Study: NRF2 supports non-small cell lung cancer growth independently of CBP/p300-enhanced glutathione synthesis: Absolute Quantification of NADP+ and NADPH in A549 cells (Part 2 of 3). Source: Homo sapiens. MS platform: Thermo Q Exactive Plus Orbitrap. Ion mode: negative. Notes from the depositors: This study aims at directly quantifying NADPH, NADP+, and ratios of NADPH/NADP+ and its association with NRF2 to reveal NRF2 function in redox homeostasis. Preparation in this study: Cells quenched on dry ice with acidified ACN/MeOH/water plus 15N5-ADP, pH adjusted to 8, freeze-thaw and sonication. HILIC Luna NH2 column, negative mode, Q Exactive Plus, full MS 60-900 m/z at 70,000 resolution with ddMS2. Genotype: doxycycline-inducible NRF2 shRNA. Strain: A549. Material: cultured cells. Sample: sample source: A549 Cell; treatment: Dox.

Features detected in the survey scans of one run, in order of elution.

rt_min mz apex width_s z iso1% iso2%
1.02 140.992 7.2e4 5 - - -
1.02 403.022 7.1e4 5 - - -
1.02 265.075 6.5e4 4 - - -
1.02 283.265 1.2e6 17 1 23 -
1.02 314.981 8.8e5 25 - - -
1.02 196.984 4.5e5 16 - - -
1.02 226.135 3.5e5 19 1 21 -
1.02 303.006 2.5e5 5 - - -
1.02 302.948 1.9e5 7 - - -
1.02 318.980 1.6e5 4 - - -
1.02 131.062 1.5e5 21 - - -
1.02 385.009 1.2e5 5 - - -
1.02 236.919 1.1e5 5 - - -
1.02 400.982 1.0e5 4 - - -
1.02 270.935 9.0e4 4 - - -
1.02 178.985 8.6e4 16 - - -
1.02 418.996 7.7e4 5 - - -
1.02 376.985 7.3e4 3 - - -
1.02 277.028 7.2e4 6 - - -
1.02 322.968 6.3e4 5 - - -
1.02 269.185 6.2e4 5 - - -
1.03 158.989 1.8e6 1 - - -
1.03 255.233 1.3e6 18 1 19 -
1.03 170.073 4.3e5 21 - - -
1.03 221.002 2.8e5 5 - - -
1.03 338.999 2.4e5 8 - - -
1.03 228.151 1.6e5 17 - - -
1.03 235.018 1.4e5 5 - - -
1.03 157.065 1.4e5 18 - - -
1.03 232.966 1.2e5 11 - - -
1.03 217.017 1.0e5 10 - - -
1.03 378.991 8.4e4 5 - - -
1.03 260.995 7.7e4 4 - - -
1.03 285.994 7.4e4 18 - - -
1.03 300.107 7.2e4 3 - - -
1.03 99.007 1.6e6 4 1 3 -
1.03 130.051 5.8e5 11 - - -
1.03 204.971 4.2e5 5 - - -
1.03 176.929 1.8e5 13 - - -
1.03 184.088 1.0e5 11 - - -
